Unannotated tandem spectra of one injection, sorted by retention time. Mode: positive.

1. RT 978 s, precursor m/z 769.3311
671.411 33
723.299 36
725.414 42
740.359 46
741.343 51
742.288 38
750.260 74
751.267 100
752.231 72
753.335 37

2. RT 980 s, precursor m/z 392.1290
263.049 80
264.043 15
281.088 9
291.109 100
292.032 22
309.092 9
330.094 13
346.120 9
348.147 10
374.153 9

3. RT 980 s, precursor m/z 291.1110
247.144 2
263.087 100
264.099 12
281.054 20
282.059 2

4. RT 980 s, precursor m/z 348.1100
247.074 100
247.998 21
261.085 17
276.147 12
287.114 23
302.104 16
304.056 14
319.129 12
320.094 18
330.108 18

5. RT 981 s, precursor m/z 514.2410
344.178 1
401.173 100
402.117 3
484.407 1
486.213 10
487.120 14
496.250 1

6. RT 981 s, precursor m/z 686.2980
498.496 21
641.291 29
650.342 20
657.190 24
658.484 46
659.244 20
667.307 72
668.178 100
669.292 60
677.547 29

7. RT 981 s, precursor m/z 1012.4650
564.272 5
842.302 4
866.372 8
881.411 8
884.376 8
899.378 6
910.772 4
984.506 20
994.477 100
995.422 31

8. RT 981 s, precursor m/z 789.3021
318.131 2
403.083 5
431.214 9
488.220 12
573.305 39
574.317 16
583.201 3
584.245 3
601.331 100
602.297 29

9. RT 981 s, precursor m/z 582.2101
468.235 24
469.176 20
535.353 22
536.257 27
553.230 50
554.180 42
555.162 22
563.292 100
564.289 59
565.203 63

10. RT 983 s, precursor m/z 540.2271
370.088 8
398.166 100
399.182 15
427.234 44
443.170 31
495.246 9
511.409 13
512.248 91
521.265 17
522.216 32

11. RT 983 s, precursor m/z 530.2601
295.099 24
298.089 18
366.169 37
416.213 10
417.182 28
418.058 10
445.180 88
485.191 23
513.269 100
514.247 11

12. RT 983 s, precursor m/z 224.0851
167.065 28
168.036 4
182.076 2
185.113 3
195.035 100
196.064 15
205.117 2
208.091 2
213.048 15
214.093 4

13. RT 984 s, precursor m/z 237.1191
209.075 100
210.057 14
227.088 26
228.087 3

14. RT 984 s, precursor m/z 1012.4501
797.510 5
842.369 9
866.477 7
881.464 6
884.374 9
899.414 13
911.496 5
984.511 18
994.492 100
995.465 46

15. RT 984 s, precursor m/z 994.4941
476.286 17
679.326 15
866.344 24
881.374 41
882.495 33
958.526 21
966.456 65
967.420 18
976.448 100
977.422 60

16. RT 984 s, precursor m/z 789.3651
431.153 6
488.158 7
573.334 33
574.381 12
600.207 3
601.286 100
602.330 24
603.398 3
714.330 3
771.288 2

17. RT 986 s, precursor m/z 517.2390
225.122 14
267.127 44
269.082 17
325.118 13
343.126 16
367.198 12
385.167 13
443.267 30
499.224 100
500.172 22

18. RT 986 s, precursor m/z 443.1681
175.071 14
193.170 100
225.191 13
269.106 17
309.165 19
327.141 31
367.128 23
385.091 19
386.089 11
425.193 34

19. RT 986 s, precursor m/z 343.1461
106.105 7
132.115 26
132.997 11
206.079 6
225.112 100
226.277 4
269.083 81
270.070 18
325.199 70
326.034 6

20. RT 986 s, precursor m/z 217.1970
131.130 20
133.011 26
145.074 100
147.078 67
159.017 91
161.091 24
173.155 28
175.089 58
189.138 60
199.172 71

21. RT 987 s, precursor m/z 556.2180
227.083 41
296.134 32
329.939 18
443.119 26
459.209 19
511.147 26
528.230 93
529.308 21
538.185 100
539.183 30

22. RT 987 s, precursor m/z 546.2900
267.265 34
295.271 52
382.243 56
432.153 33
433.189 34
442.998 41
461.165 58
501.098 37
528.215 32
529.277 100

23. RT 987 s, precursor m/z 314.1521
181.134 10
198.987 41
209.069 7
217.038 48
227.059 51
285.190 24
286.271 8
296.192 100
297.059 30
305.949 8

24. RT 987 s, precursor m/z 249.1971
206.116 48
207.132 48
219.135 31
220.147 100
221.184 87
222.102 48
230.114 35
231.195 40
232.143 46
233.136 68

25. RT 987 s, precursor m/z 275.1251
229.181 17
230.134 10
231.135 12
246.144 27
247.144 100
248.125 34
256.111 17
257.137 51
258.090 10
265.006 12

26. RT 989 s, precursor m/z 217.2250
111.100 20
145.086 60
147.069 85
157.074 19
159.141 98
161.136 18
173.114 33
175.155 50
189.216 70
199.170 100

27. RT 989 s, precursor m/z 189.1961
81.062 6
105.044 10
107.119 11
109.072 11
119.127 67
121.085 8
133.156 100
134.064 5
147.114 93
161.079 49

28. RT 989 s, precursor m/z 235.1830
109.138 23
145.075 12
147.130 32
175.165 21
189.149 22
191.156 9
193.154 35
199.154 10
217.219 100
218.189 7

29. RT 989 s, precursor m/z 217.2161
145.136 77
146.015 16
147.095 51
159.080 86
160.151 16
161.071 36
173.189 36
175.139 81
189.196 83
199.178 100

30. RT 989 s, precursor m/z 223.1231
167.033 100
168.009 16
185.105 20
195.114 83
196.095 5
204.944 7
206.008 25
209.023 4
213.014 20
213.803 6

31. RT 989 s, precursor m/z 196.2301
70.038 23
84.095 100
84.914 7
140.155 4
151.094 11
166.966 5
167.948 7
169.033 8
178.198 3
182.065 4

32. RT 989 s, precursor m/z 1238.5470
638.374 15
825.002 20
842.360 22
866.468 15
1068.562 13
1069.734 13
1210.522 40
1211.653 31
1220.526 100
1221.558 52

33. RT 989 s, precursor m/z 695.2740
583.069 19
622.997 19
649.174 20
651.327 26
659.334 19
666.331 19
667.209 27
676.281 59
677.312 100
678.179 40

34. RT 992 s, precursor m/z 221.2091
122.072 100
123.004 6
136.022 35
153.129 13
154.124 6
165.012 19
167.036 17
193.227 10
203.168 11
204.156 5

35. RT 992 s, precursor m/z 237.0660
109.989 2
147.138 2
190.022 2
194.089 2
208.037 2
209.144 100
210.095 11
218.206 5
227.057 33
228.034 5

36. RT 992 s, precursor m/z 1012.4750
771.439 5
824.382 6
842.328 7
881.418 10
884.395 8
899.372 13
984.441 21
985.471 8
994.444 100
995.470 49

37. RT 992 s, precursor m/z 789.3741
318.186 4
431.211 4
460.229 3
488.198 14
489.298 3
573.328 41
574.298 13
583.281 7
601.317 100
602.306 30

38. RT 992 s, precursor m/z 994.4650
476.333 23
547.296 27
807.325 24
866.422 20
881.402 50
882.419 27
966.468 62
967.519 27
976.423 100
977.425 45

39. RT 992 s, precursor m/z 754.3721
318.193 7
324.220 8
403.198 6
431.182 12
613.345 22
614.364 7
640.658 4
641.336 100
642.326 28
726.376 17

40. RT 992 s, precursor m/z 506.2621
233.155 3
261.191 6
318.159 49
319.094 8
336.207 6
403.231 57
404.136 11
431.193 100
432.173 18
488.198 5

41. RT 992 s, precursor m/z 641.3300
290.128 4
318.130 6
324.179 15
494.272 28
495.254 4
527.239 4
528.245 7
612.588 4
613.328 100
614.178 16

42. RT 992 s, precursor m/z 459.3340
363.272 8
381.302 10
405.301 25
406.296 8
411.365 12
423.319 36
424.268 13
440.445 13
441.326 100
442.261 35

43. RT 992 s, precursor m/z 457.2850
393.342 7
403.265 10
409.255 9
412.165 10
421.275 29
422.374 12
427.405 15
429.261 14
439.252 100
440.224 46

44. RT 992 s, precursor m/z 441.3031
303.150 46
304.225 14
311.125 17
365.212 17
405.194 40
411.237 16
412.287 14
413.171 14
423.347 100
424.250 28

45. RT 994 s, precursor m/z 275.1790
145.168 17
153.099 34
170.995 21
230.274 16
246.148 24
247.073 100
248.043 29
256.075 11
257.070 81
257.825 14

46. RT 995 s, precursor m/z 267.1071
210.980 4
220.170 8
221.274 3
224.031 5
236.969 100
237.982 10
239.060 84
255.070 13
261.133 12
265.226 4

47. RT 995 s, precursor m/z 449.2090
171.073 22
279.145 82
280.131 11
290.130 6
318.122 100
319.145 16
336.162 16
403.192 15
431.207 18
432.190 4

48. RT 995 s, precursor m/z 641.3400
211.173 2
290.157 4
318.135 4
324.218 11
494.277 29
495.129 4
613.352 100
614.277 11
615.003 2
623.191 2

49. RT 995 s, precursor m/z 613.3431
211.156 21
290.200 81
291.231 12
324.214 96
325.252 13
403.205 12
426.364 16
437.245 9
494.267 100
495.239 34

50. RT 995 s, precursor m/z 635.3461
312.073 15
425.188 21
472.215 10
482.184 43
483.226 13
488.280 100
489.326 18
508.217 29
516.236 37
536.213 20

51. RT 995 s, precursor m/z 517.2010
267.188 20
325.244 29
343.110 46
385.192 19
443.141 21
489.253 37
490.265 21
498.242 24
499.204 100
500.196 30

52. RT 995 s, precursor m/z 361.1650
150.019 11
224.120 11
225.103 42
243.065 11
269.075 82
287.078 100
287.987 5
304.861 5
317.158 19
343.145 10

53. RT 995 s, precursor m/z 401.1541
132.112 97
150.017 46
224.070 19
225.033 20
251.143 28
309.147 100
327.138 63
343.080 62
383.156 40
384.088 19

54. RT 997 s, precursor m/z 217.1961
111.114 20
131.135 15
145.080 54
147.127 85
159.157 92
173.159 32
175.130 60
189.190 58
199.192 100
200.120 17

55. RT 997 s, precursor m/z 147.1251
69.097 4
91.073 5
105.112 100
105.983 7
119.130 81
120.088 5
138.115 1
142.984 1

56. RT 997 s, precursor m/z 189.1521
81.021 15
105.088 11
107.130 9
109.108 9
119.111 60
133.093 100
134.052 9
147.103 96
161.125 46
162.015 11

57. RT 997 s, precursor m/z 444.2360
295.107 13
313.095 27
330.106 9
378.283 7
384.207 11
398.187 15
408.325 6
425.271 33
426.301 100
427.303 23

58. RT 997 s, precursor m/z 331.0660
213.123 100
241.049 51
257.094 30
259.053 41
267.013 35
271.048 34
283.053 33
285.071 61
295.079 81
313.149 69

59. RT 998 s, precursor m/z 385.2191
338.154 25
339.174 51
341.034 29
343.127 22
356.179 40
357.157 59
358.159 32
366.228 49
367.158 100
368.211 43

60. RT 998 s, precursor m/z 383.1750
297.064 21
336.229 29
337.217 53
338.166 50
354.189 69
355.154 82
356.017 50
364.119 64
365.162 100
366.144 66

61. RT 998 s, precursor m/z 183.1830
69.970 7
86.002 2
126.033 1
127.061 11
139.180 8
155.145 100
156.038 9

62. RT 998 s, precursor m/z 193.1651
70.040 19
105.031 31
107.132 29
138.119 11
147.089 12
151.082 10
152.018 22
165.098 16
166.070 38
175.137 100

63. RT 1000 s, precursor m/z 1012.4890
729.331 6
771.350 6
881.369 6
884.435 9
899.308 14
900.464 6
984.477 21
985.439 8
994.462 100
995.458 40

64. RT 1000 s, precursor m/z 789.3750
318.126 4
431.217 6
460.243 4
488.255 10
573.337 44
574.321 14
583.342 6
601.335 100
602.279 27
714.339 3

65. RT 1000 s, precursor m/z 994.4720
547.223 34
677.303 33
866.395 27
881.339 60
882.453 24
958.449 26
966.476 81
967.466 56
976.461 100
977.464 49

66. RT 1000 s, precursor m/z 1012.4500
771.318 6
786.455 6
884.271 8
899.395 9
900.426 8
967.534 7
984.432 31
985.599 7
994.445 100
995.487 36

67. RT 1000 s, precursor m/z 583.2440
438.378 19
469.089 13
520.337 14
538.231 30
554.182 44
555.265 49
556.195 31
564.233 82
565.175 100
566.272 39

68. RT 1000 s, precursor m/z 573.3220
273.240 15
386.196 66
460.261 24
471.228 19
488.195 73
499.242 100
500.321 29
555.305 17
556.316 58
557.248 10

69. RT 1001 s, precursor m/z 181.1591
68.041 4
70.026 15
86.035 52
113.111 14
124.118 4
136.131 13
153.138 100
154.164 12
163.037 2
165.021 10

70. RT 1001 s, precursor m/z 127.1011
69.976 12
71.069 2
82.046 48
86.063 1
98.075 7
99.109 100
100.095 3
110.044 2

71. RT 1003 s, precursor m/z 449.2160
171.102 21
279.132 84
280.093 10
290.067 8
318.102 100
318.999 23
336.193 19
346.103 10
403.151 12
431.203 20

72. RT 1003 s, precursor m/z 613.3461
211.202 23
290.102 42
291.235 17
324.185 47
325.192 21
403.176 8
426.212 9
494.256 100
495.294 29
596.214 7

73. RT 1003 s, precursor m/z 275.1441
229.095 21
231.171 44
233.029 15
239.163 20
246.150 49
247.163 100
248.056 38
256.232 30
257.141 67
258.178 41

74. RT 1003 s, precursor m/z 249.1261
151.184 14
179.097 31
192.237 18
204.116 22
206.132 48
220.100 40
221.099 100
230.065 14
231.083 15
244.026 16

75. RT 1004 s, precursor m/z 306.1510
237.098 100
238.154 12
249.140 2
255.079 13
256.004 2
259.086 2
260.060 2
262.126 2
278.130 3
288.124 2

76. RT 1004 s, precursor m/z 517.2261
269.067 47
325.103 35
343.083 92
344.023 25
361.082 26
401.200 31
459.131 69
489.187 27
498.251 36
499.204 100

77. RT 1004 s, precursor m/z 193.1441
69.009 6
73.070 6
81.052 12
85.116 16
87.008 13
99.121 51
117.095 44
145.143 39
157.073 43
175.114 100

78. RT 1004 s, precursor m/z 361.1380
149.986 10
224.065 11
225.067 59
225.838 3
243.110 11
269.124 100
287.128 98
305.079 7
317.147 17
343.093 13

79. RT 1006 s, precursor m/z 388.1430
247.071 100
248.070 21
275.049 16
276.031 4
291.051 7
292.011 2
344.135 7
345.090 2
360.123 8
361.126 2

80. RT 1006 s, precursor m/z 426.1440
309.109 38
310.129 8
327.082 13
378.176 100
379.175 23
380.164 44
381.133 14
407.350 8
408.137 50
409.149 12

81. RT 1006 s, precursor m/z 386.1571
144.005 14
145.020 9
243.058 12
254.138 34
255.086 54
268.124 10
269.103 18
271.104 43
272.121 100
273.119 15

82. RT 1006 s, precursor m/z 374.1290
130.073 83
131.046 45
171.021 11
215.001 15
242.102 91
243.068 100
244.103 12
256.010 16
257.079 12
357.152 13

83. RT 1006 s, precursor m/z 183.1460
70.032 8
86.113 2
110.139 1
127.082 14
138.158 100
139.128 6
155.141 100
156.121 7
165.027 1
167.032 1

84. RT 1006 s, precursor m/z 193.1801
69.971 14
105.059 28
107.076 25
133.110 22
138.100 10
152.149 13
165.074 21
166.079 47
175.158 100
176.104 6

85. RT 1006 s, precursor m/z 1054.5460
866.420 8
884.391 15
923.434 13
924.416 8
941.454 22
942.475 8
1026.551 39
1027.587 13
1036.512 100
1037.519 42

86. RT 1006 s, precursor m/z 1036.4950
476.277 22
736.276 18
866.480 43
867.439 17
923.453 100
924.418 32
1008.519 99
1009.560 49
1018.472 84
1019.542 29

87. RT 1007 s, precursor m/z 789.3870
318.029 2
431.237 3
488.205 6
573.289 27
574.296 7
583.318 3
601.311 100
602.333 20
603.302 3
771.348 3

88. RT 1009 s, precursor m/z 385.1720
144.112 23
226.130 6
242.089 13
254.116 81
255.120 13
268.091 19
269.059 6
271.121 100
272.079 24
273.030 6

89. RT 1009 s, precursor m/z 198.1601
130.092 77
142.051 12
156.096 29
157.023 18
168.092 19
169.048 57
170.053 23
181.100 18
183.102 100
184.125 16

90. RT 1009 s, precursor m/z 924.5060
488.174 5
573.309 9
601.295 15
613.372 4
641.333 15
754.424 25
811.434 100
812.453 13
896.432 30
897.549 5

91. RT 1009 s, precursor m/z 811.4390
324.243 18
460.256 24
488.191 59
494.243 25
613.336 45
614.331 15
641.284 82
642.318 29
754.402 100
755.367 40

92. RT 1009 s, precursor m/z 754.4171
318.121 7
324.211 7
403.218 6
431.190 10
494.281 7
613.322 16
614.345 9
641.336 100
642.337 30
726.407 14

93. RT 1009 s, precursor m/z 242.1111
118.080 6
130.070 24
169.098 35
182.045 6
186.085 26
197.124 11
199.112 8
214.073 100
215.027 15
225.073 9

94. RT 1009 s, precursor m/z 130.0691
84.005 100
110.895 21

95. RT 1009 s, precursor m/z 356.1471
170.100 100
170.971 12
187.098 32
310.112 16
312.171 10
327.216 14
328.106 48
329.095 8
337.259 15
338.067 15

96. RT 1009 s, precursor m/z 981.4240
595.237 25
697.319 36
698.323 43
765.341 100
766.333 44
811.329 85
812.353 33
924.379 79
925.394 45
963.396 30

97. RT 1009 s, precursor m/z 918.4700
595.274 37
635.305 27
748.361 59
749.337 30
765.384 25
791.372 18
805.390 100
806.425 44
833.397 60
834.412 22

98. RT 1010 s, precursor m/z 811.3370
527.305 21
595.291 100
596.309 35
641.316 67
642.285 22
698.273 73
699.306 26
754.315 95
755.328 47
793.286 37

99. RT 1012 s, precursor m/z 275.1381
229.216 22
231.096 55
233.194 23
246.192 53
247.135 90
248.054 57
256.074 27
257.084 100
258.112 36
259.087 31

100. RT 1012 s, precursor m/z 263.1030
193.078 14
195.041 34
205.059 18
206.117 100
207.113 54
208.066 25
231.111 17
234.068 16
235.097 76
236.034 24

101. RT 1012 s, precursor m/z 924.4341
573.289 8
601.265 14
613.310 7
641.352 16
754.370 31
810.785 5
811.397 100
812.376 14
896.438 32
897.457 5

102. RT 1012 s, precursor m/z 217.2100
143.094 7
145.094 57
147.099 94
157.106 16
159.087 100
161.123 9
173.136 15
175.125 38
189.134 26
199.205 84

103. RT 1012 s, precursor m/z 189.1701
81.084 10
95.049 18
105.092 14
109.126 9
119.096 65
121.136 9
133.153 100
147.110 98
148.123 6
161.158 43

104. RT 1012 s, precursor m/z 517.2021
269.102 48
287.154 22
343.163 59
401.133 21
443.032 37
459.208 46
489.150 31
498.242 39
499.276 100
500.267 50

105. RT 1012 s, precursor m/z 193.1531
81.012 9
83.079 9
85.042 14
87.068 10
99.106 35
115.125 8
117.039 63
145.052 48
157.093 42
175.161 100

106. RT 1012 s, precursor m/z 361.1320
132.034 4
150.025 19
224.004 14
225.086 66
243.042 9
269.051 98
270.115 6
287.116 100
317.155 34
343.091 11

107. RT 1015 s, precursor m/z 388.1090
247.081 100
248.046 24
275.091 18
276.033 4
291.096 7
344.143 7
360.128 10
361.129 3
369.197 4
370.110 2

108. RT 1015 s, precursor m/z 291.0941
235.044 2
245.207 4
261.958 2
263.069 100
263.974 15
276.341 2
281.118 26
281.977 2

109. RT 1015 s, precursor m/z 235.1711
109.095 25
125.150 3
145.117 4
147.158 25
159.078 3
189.232 6
193.166 6
199.194 3
207.188 4
217.150 100

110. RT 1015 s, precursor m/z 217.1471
145.093 57
147.071 95
147.914 6
156.993 15
159.075 100
159.890 11
173.053 8
175.051 30
189.075 11
199.152 32

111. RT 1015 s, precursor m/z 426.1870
309.075 25
310.045 6
327.080 10
332.079 4
378.159 100
379.141 29
380.154 36
381.141 10
408.205 49
409.167 13

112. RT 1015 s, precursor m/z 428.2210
310.108 19
328.121 9
341.092 14
379.125 99
380.054 27
381.116 37
382.191 22
391.261 10
409.186 100
410.224 33

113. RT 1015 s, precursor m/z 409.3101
291.065 32
362.118 22
367.197 15
373.309 19
378.159 62
379.112 41
381.278 15
390.172 15
391.226 100
392.221 17

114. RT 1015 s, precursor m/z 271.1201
154.119 8
242.160 6
243.145 5
244.119 7
254.077 23
255.095 12
256.079 100
257.038 19
268.183 3
269.177 29

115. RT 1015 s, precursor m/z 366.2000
250.138 8
295.096 7
320.216 13
321.160 12
337.157 14
338.177 100
339.062 21
347.192 20
348.198 38
349.115 22

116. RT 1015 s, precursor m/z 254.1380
169.067 29
170.107 6
197.090 17
198.123 7
199.037 5
209.116 4
210.088 4
225.247 11
226.114 100
227.109 30

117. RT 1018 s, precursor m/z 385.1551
144.052 19
226.136 6
242.108 8
254.102 80
255.042 15
255.976 7
268.121 13
271.167 100
272.032 25
340.117 7

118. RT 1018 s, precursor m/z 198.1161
130.050 53
142.040 13
156.029 35
157.164 23
168.062 22
169.033 48
170.034 35
171.062 14
181.037 21
183.055 100

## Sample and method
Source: Trichophyton erinacei
Mass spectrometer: Orbitrap Fusion
Strain: IMI 101051
Medium: Sabouraud dextrose broth
Material: culture broth extract
Extract: HP-20 resin, acetone eluate
Study: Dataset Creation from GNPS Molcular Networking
